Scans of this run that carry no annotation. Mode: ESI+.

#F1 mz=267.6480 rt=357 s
          mz    Rel. Int.
-------------------------
     98.9870          198
    104.1083          614
    112.9939          472
    118.9230          450
    125.0010          396
    135.9252          306
    136.9332          589
    139.0302          239
    154.9412          234
    162.9477          907
    166.0589          184
    172.9522          297
    180.9581          322
    184.0752          999
    192.9603          191
    198.9665          239
    210.9686          300
    240.0309          167

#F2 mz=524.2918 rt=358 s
          mz    Rel. Int.
-------------------------
     98.9836           66
    121.0998           37
    135.1158           32
    155.0094          162
    173.0204          150
    184.0722          119
    247.2389           48
    265.2503           75
    339.2853          999
    340.2888          212
    341.2954           44
    352.2804          118
    353.2815           44

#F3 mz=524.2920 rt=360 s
          mz    Rel. Int.
-------------------------
     98.9843           53
    125.0001           41
    135.1164           37
    155.0100          134
    173.0200          110
    184.0723          928
    185.0749           97
    265.2497          107
    339.2861          999
    340.2890          234
    341.2891           38
    352.2801          118
    353.2813           33
    419.2504           33

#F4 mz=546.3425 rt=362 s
          mz    Rel. Int.
-------------------------
    104.1061          183
    124.9980           85
    146.9798          159
    184.0704          999
    185.0734           61
    258.1045           54
    339.2819          158
    340.2877           41
    459.2339           37
    485.2524           98
    486.2546           35
    528.3297           30
    544.3214           34
    546.3408          105

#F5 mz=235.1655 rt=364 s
          mz    Rel. Int.
-------------------------
    107.0503           41
    123.0429          142
    135.0412           33
    135.0802           50
    163.0736           59
    179.1042          999
    180.1063          121
    219.1351          105
    235.1648          977

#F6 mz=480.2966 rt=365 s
          mz    Rel. Int.
-------------------------
     95.0840           30
     98.9839           36
    104.1059          125
    109.1012           31
    124.9982           31
    155.0091           52
    184.0697          162
    265.2459           41
    308.2881          162
    309.2917           31
    339.2822          999
    340.2849          237
    341.2882           39

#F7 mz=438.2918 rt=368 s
          mz    Rel. Int.
-------------------------
    155.0095           76
    266.2811          999
    267.2841          174
    284.2908          233
    285.2943           44
    364.2549           64
    420.2807           57
    438.2908           89

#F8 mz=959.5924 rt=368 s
          mz    Rel. Int.
-------------------------
    216.0611           51
    308.2909           68
    339.2858          999
    340.2885          195
    419.2489           75
    462.2909          291
    463.2934           64
    480.3028          888
    481.3044          283
    482.3052           47

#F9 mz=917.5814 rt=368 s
          mz    Rel. Int.
-------------------------
    155.0092           56
    216.0607           75
    266.2805          144
    284.2906          106
    308.2909           80
    339.2847          999
    340.2879          201
    419.2480           75
    420.2783          100
    438.2907          689
    439.2945          125
    462.2898          269
    463.2914           60
    480.3008          934
    481.3033          228
    482.3055           42

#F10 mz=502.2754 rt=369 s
          mz    Rel. Int.
-------------------------
    120.9642           86
    136.9296           72
    145.9955           49
    176.9891           48
    194.9986          131
    210.9639           51
    290.9275           51
    339.2796          407
    340.2825          105
    379.2727           75
    441.2254          169
    457.1906           97
    459.2352          999
    460.2370          281
    461.2424           78
    475.1994          360
    476.2038          122
    502.2750          130

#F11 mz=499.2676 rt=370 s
          mz    Rel. Int.
-------------------------
    104.1057          144
    136.9301           88
    184.0696          540
    192.9531           76
    194.9988          136
    210.9625           78
    290.9268           99
    339.2799          555
    340.2834           80
    419.1735           99
    441.2241          193
    457.1902          380
    459.2349          999
    460.2397          109
    475.1992          773
    476.2026          247
    493.2059           80
    496.3249           76

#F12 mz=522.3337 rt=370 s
          mz    Rel. Int.
-------------------------
    104.1045          292
    124.9963           99
    166.0566           37
    184.0680          999
    185.0697           80
    258.0988           46
    339.2742           53
    504.3211           56
    522.3323          230

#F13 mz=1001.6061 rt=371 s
          mz    Rel. Int.
-------------------------
    104.1040           79
    184.0666          170
    504.3205           40
    522.3311          999
    523.3341          226
    524.3358           45

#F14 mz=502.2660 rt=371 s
          mz    Rel. Int.
-------------------------
    120.9613           82
    136.9242          108
    176.9889           86
    194.9942          155
    210.9609           82
    290.9220           46
    339.2734          311
    340.2758           91
    379.2661           76
    441.2146          114
    443.2327           49
    457.1765           75
    459.2255          999
    459.2844           40
    460.2291          212
    475.1898          243
    476.1942           62
    502.2663           53

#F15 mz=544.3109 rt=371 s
          mz    Rel. Int.
-------------------------
    104.1041          271
    146.9762          183
    339.2740          175
    340.2762           55
    441.2165           30
    485.2412          999
    486.2439          276
    487.2451           41
    504.3212           32
    544.3112          170

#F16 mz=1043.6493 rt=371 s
          mz    Rel. Int.
-------------------------
    104.1042          124
    184.0667          215
    504.3218           50
    522.3324          999
    523.3344          289
    524.3359           47
   1043.6523          152

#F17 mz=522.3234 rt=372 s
          mz    Rel. Int.
-------------------------
    104.1024          456
    105.1043           32
    124.9930          226
    166.0525           70
    184.0646          999
    185.0650          172
    258.0930           88
    339.2659          115
    504.3090          147
    505.3111           33
    522.3204          303

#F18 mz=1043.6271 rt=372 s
          mz    Rel. Int.
-------------------------
    104.1017          175
    184.0625          284
    504.3081           73
    522.3204          999
    523.3215          379
    524.3231           59
   1043.6260          150

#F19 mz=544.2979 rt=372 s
          mz    Rel. Int.
-------------------------
    104.1014          325
    146.9726          211
    339.2657          178
    340.2684           37
    485.2292          999
    486.2322          217
    487.2344           45
    504.3082           34
    544.2971          165

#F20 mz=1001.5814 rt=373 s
          mz    Rel. Int.
-------------------------
    104.1013          105
    184.0615          214
    480.3097           73
    504.3080           72
    522.3173          999
    523.3196          307
    524.3226           52

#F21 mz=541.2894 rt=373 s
          mz    Rel. Int.
-------------------------
    104.1015          405
    146.9724          196
    184.0620           61
    339.1959           37
    339.2656          223
    441.2039           37
    475.1787           61
    485.2285          999
    486.2318          117
    504.3082           89
    541.2894           31

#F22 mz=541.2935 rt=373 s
          mz    Rel. Int.
-------------------------
    104.1025          348
    146.9736          186
    184.0629           43
    339.1985           42
    339.2675          205
    475.1842           46
    485.2327          999
    486.2351          102
    504.3098           98
    541.2906           34

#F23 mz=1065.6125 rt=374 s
          mz    Rel. Int.
-------------------------
    104.1020          485
    105.1029           36
    146.9733           40
    184.0623          142
    485.2315          408
    485.3386           32
    486.2366          149
    522.3190          196
    523.3275           44
    541.2910           37
    541.8071           35
    544.3015          999
    545.3038          213
    545.3820           48
    546.3060           53
    700.2183           35
   1065.6021          141

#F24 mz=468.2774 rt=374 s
          mz    Rel. Int.
-------------------------
    109.0974          178
    120.8532          101
    134.9745          107
    140.0574          164
    142.0267          102
    155.0029          140
    210.8552          111
    229.0155          104
    240.0924          146
    258.0581          101
    272.1281          121
    293.2787          143
    296.2741          297
    297.2741          174
    327.2690          999
    328.2716          459
    337.2525          139
    341.0554          107

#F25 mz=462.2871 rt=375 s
          mz    Rel. Int.
-------------------------
    123.0423           85
    167.0407           75
    184.0754          114
    269.9796           84
    292.2935          999
    293.2993          112
    301.1493           85
    310.3057          252
    311.3042           75
    319.1542           78
    327.2123           78
    349.2603           86
    365.1327          126
    383.1483           89
    390.2695          112
    399.1181           79
    446.2952          107
    462.2847          108

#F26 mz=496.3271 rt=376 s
          mz    Rel. Int.
-------------------------
    104.1058          170
    124.9986          137
    166.0595           31
    184.0710          999
    185.0724           90
    216.0603           45
    257.0385           32
    258.1038           54
    265.2455           37
    292.2932          233
    293.2970           48
    294.3007           34
    310.3019          116
    313.2637           39
    339.2843           86
    475.2057           56
    478.3181           66
    496.3282          181

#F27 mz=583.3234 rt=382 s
          mz    Rel. Int.
-------------------------
     95.0849          134
     98.9893          310
    104.1205           98
    109.1024           88
    113.1390           92
    120.0865          106
    123.1179          139
    136.9976           86
    137.1339           84
    155.0119          999
    156.0147          151
    184.0743          663
    185.0798          135
    267.2689          139
    341.3058          377
    342.3076          108
    459.2173           86
    510.3562          161

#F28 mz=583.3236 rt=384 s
          mz    Rel. Int.
-------------------------
     95.0887           44
     98.9850          126
    118.0866           58
    123.1202           55
    123.1511           44
    125.0029           59
    137.1373           47
    155.0120          999
    165.2050           45
    184.0741          464
    267.2737           92
    267.3063           82
    317.0641           93
    341.3064          267
    342.3086           90
    421.2740           75
    429.3148           64
    581.3701           54

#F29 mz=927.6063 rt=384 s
          mz    Rel. Int.
-------------------------
    155.0096           30
    173.0201           39
    292.2970          230
    293.2996           45
    310.3076          142
    311.3105           30
    390.2721           37
    446.2972          126
    464.3083          999
    465.3117          250
    466.3128           42

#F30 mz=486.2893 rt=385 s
          mz    Rel. Int.
-------------------------
    136.9304          133
    145.9973           88
    176.9914          430
    192.9548          102
    195.0004           61
    210.9651           81
    292.2983          130
    311.3131           50
    363.2820           98
    425.2346          163
    441.2045           52
    443.2465          999
    444.2509          313
    445.2544           56
    459.2108          260
    460.2166           60
    477.2237           47
    486.2857           95

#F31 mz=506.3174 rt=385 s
          mz    Rel. Int.
-------------------------
     98.9848           87
    104.1076          467
    119.0938           57
    123.1150           66
    124.9990          134
    155.0090           74
    177.1620           52
    181.0243           65
    184.0726          763
    185.0741           55
    291.2652           92
    292.2905           58
    334.3059          176
    335.3078           79
    347.2902           76
    365.3011          999
    365.3500           52
    366.3064          302

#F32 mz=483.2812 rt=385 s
          mz    Rel. Int.
-------------------------
    136.9318          415
    154.9399          326
    176.9913          444
    192.9560          152
    210.9655          352
    228.9780          144
    292.2964          373
    308.9391          153
    339.2868          386
    346.9586          153
    363.2815          195
    425.2312          181
    441.1978          358
    443.2469          960
    444.2522          160
    459.2112          999
    460.2129          189
    477.2227          206

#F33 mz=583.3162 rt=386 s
          mz    Rel. Int.
-------------------------
     95.0860           45
     98.9843          248
    109.0272           51
    109.0997           42
    111.1214           49
    118.0871           38
    151.1484           39
    155.0104          999
    156.0155           75
    184.0726          145
    267.2654           77
    299.0462           41
    317.0592           90
    317.1995           37
    341.2990          373
    342.3050           86
    421.2664           61
    429.3138           62

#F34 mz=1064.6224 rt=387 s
          mz    Rel. Int.
-------------------------
    142.0239           41
    155.0068           53
    216.0598           39
    292.2984          188
    293.3006           44
    310.3058          107
    390.2714           57
    446.2942          165
    446.3648           31
    464.3071          999
    465.3090          231
    466.3123           86

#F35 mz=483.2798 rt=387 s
          mz    Rel. Int.
-------------------------
    136.9316          157
    155.0103          134
    176.9924          239
    195.0001          131
    265.1410          104
    280.2985          115
    292.2936          135
    308.2918          278
    309.2956          114
    310.3025          196
    339.2843          340
    340.2932          551
    358.2475          104
    363.2802          144
    425.2476          108
    443.2458          999
    446.2326          114
    459.2101          296

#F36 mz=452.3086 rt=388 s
          mz    Rel. Int.
-------------------------
     98.9842           42
    136.9303           37
    155.0098           80
    169.0261           66
    280.2970          999
    281.3004          257
    298.3073          190
    299.3118          121
    313.2671           82
    378.2744           91
    434.2961           69
    452.3050           86

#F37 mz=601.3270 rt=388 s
          mz    Rel. Int.
-------------------------
     98.9844           41
    155.0103          178
    173.0211           39
    184.0712           63
    261.0331           74
    335.0683           55
    341.3019          999
    341.3838           38
    342.3060          230
    343.3078           55

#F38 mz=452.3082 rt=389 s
          mz    Rel. Int.
-------------------------
     63.0193           34
    136.9331           44
    142.0264           51
    155.0091           84
    184.0695           55
    197.9572           35
    240.0959           43
    262.8741           35
    280.2972          999
    281.3001          177
    282.3043           45
    298.3069          253
    299.3078          143
    313.2720           84
    363.2389           44
    378.2734           96
    434.2945           42
    452.3072          104

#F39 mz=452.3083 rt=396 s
          mz    Rel. Int.
-------------------------
    155.0098          100
    280.2973          999
    281.3002          255
    298.3078          247
    299.3085           74
    378.2717           79
    434.2952           89
    452.3057           76

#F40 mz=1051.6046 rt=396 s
          mz    Rel. Int.
-------------------------
    106.0500           91
    155.0109           80
    173.0200           35
    260.0507           60
    341.3016          999
    342.3039          187
    343.3058           30
    354.2956          106
    421.2654          288
    422.2676           64
    508.2961          235
    509.2996           46
    526.3058          511
    527.3101          125

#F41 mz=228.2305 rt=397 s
          mz    Rel. Int.
-------------------------
     99.9678          100
    103.0512           77
    114.0886           72
    115.0526           82
    117.0676           88
    118.9657           77
    119.0872           77
    131.0363           99
    131.0590           79
    131.0750           91
    133.0348           70
    135.0600           84
    135.1154           92
    141.9819           99
    186.2223           74
    207.9608           74
    219.1373           72
    228.2291          999

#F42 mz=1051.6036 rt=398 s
          mz    Rel. Int.
-------------------------
    106.0507           91
    155.0101          121
    173.0215           72
    184.0723           51
    260.0511           78
    267.2642           46
    341.3008          999
    342.3044          283
    343.3104           36
    354.2953          118
    355.2971           40
    421.2664          441
    422.2703           72
    508.2949          305
    509.2993           84
    526.3063          471
    527.3095          130
    528.3127           54

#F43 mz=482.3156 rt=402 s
          mz    Rel. Int.
-------------------------
    155.0095           44
    267.2641           35
    310.3057          122
    311.3086           36
    341.2995          999
    342.3020          227

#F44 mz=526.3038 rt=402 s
          mz    Rel. Int.
-------------------------
     98.9844           54
    104.1063           30
    106.0485           64
    124.9987           32
    155.0086          213
    173.0189          140
    184.0707          436
    185.0726           84
    242.0380           41
    267.2645           37
    341.2986          999
    342.3018          257
    343.3018           82
    354.2932          163
    355.3010           41
    421.2599           49
    465.2292           53

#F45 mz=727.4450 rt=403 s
          mz    Rel. Int.
-------------------------
    119.0855           32
    121.0008           18
    133.0806           25
    134.0894           22
    184.0709           81
    217.1281           18
    265.2510           22
    329.1006           18
    337.2669           30
    339.2844          151
    340.2847           26
    359.3145           19
    390.2655           24
    437.2127           18
    462.2494           20
    642.3327           22
    725.3405           20
    727.4439          999

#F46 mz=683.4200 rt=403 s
          mz    Rel. Int.
-------------------------
     69.9152           16
    133.0868           17
    147.0838           16
    155.0085           21
    184.0723           20
    215.1322           19
    222.1388           16
    341.2961           20
    347.1414           23
    425.3122           26
    461.2456           17
    558.2845           18
    597.3148           16
    622.0231           19
    637.1486           18
    658.4866           16
    676.4187           16
    683.4190          999

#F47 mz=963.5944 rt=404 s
          mz    Rel. Int.
-------------------------
    216.0546           47
    310.2971           42
    341.2906          769
    342.2931          149
    421.2523           67
    464.2924          230
    465.2946           55
    482.3033          999
    483.3062          224

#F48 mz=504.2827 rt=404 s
          mz    Rel. Int.
-------------------------
    120.9616           81
    136.9265           47
    194.9951          150
    228.9698           43
    308.9316           58
    341.2899          429
    342.2927          130
    364.9545           59
    381.2797           58
    443.2307          180
    459.1929           63
    461.2421          999
    462.2446          308
    463.2464           49
    477.2050           93
    478.2106           45
    495.2164           55
    504.2865           70

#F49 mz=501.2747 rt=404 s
          mz    Rel. Int.
-------------------------
    120.9629           82
    136.9264          196
    192.9504           70
    194.9949          159
    210.9589           74
    234.8981           75
    290.9204          198
    308.9306          209
    341.2902          640
    342.2926          120
    364.9526          163
    443.2336          127
    459.1985           97
    461.2417          999
    462.2439          141
    477.2078          375
    478.2092           95
    495.2157          111

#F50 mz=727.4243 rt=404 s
          mz    Rel. Int.
-------------------------
    107.0815           20
    109.1026           31
    121.0959           21
    133.0936           20
    135.1132           22
    177.1027           19
    184.0672          121
    186.0744           22
    267.2596           20
    292.2861           22
    339.2750          111
    339.3421           22
    340.2771           30
    341.2842           20
    342.2802           20
    390.2600           36
    441.2371           19
    727.4244          999

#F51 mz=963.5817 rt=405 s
          mz    Rel. Int.
-------------------------
    216.0513           58
    310.2925           60
    341.2860          999
    342.2885          228
    421.2452           93
    464.2858          272
    465.2885           57
    482.2964          923
    483.2986          246
    484.3002           38

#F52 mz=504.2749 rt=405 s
          mz    Rel. Int.
-------------------------
    120.9609           52
    136.9239           69
    145.9908           44
    194.9909          131
    252.9045           41
    290.9157           84
    308.9272           81
    341.2838          434
    342.2871           69
    364.9463           49
    381.2755           49
    443.2251          171
    459.1916           52
    461.2354          999
    462.2398          227
    477.1979          114
    478.2004           56
    504.2739          124

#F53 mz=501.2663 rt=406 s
          mz    Rel. Int.
-------------------------
    120.9615          118
    136.9246          167
    192.9460          127
    194.9921          133
    210.9548          105
    228.9662          113
    290.9164          169
    308.9262          298
    341.2846          702
    342.2863          121
    364.9483          131
    381.2728           95
    443.2241          130
    459.1872          121
    461.2350          999
    462.2375          138
    477.1982          380
    495.2089          138

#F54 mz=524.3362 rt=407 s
          mz    Rel. Int.
-------------------------
    104.1021          170
    124.9931           40
    184.0630          999
    185.0656           59
    341.2828           57
    506.3256           44
    524.3358          213

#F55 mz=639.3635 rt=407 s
          mz    Rel. Int.
-------------------------
    124.9941           23
    184.0625          606
    185.0655           52
    639.3649          999

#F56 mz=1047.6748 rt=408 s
          mz    Rel. Int.
-------------------------
    104.1031          124
    184.0653          234
    506.3322           43
    524.3430          999
    525.3459          266
    526.3465           46
   1047.6743          111

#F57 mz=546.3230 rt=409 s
          mz    Rel. Int.
-------------------------
    104.1027          302
    146.9752          191
    341.2853          218
    342.2881           45
    487.2527          999
    488.2555          232
    489.2587           43
    546.3208          157

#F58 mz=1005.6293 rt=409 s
          mz    Rel. Int.
-------------------------
    104.1035           81
    184.0644          192
    506.3328           45
    524.3420          999
    525.3448          319
    526.3461           68

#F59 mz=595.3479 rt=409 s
          mz    Rel. Int.
-------------------------
    124.9925            8
    170.0864            9
    180.1082            8
    184.0641           25
    199.0856           11
    213.1000            8
    214.1099           11
    243.1070           18
    244.1153           14
    247.9939            7
    249.0091            7
    283.1625            9
    306.1202            8
    405.0813            8
    469.2181           10
    495.2127           10
    509.2469           14
    595.3477          999

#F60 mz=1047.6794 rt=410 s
          mz    Rel. Int.
-------------------------
    104.1039          140
    184.0659          259
    506.3344           49
    524.3452          999
    525.3476          257
    526.3498           39
   1047.6782          109

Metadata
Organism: Homo sapiens
Instrument: maXis
Material: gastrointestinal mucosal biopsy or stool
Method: organic extract, maXis
Data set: Human dataset
Keywords: Human, Gastrointestinal tract
MassIVE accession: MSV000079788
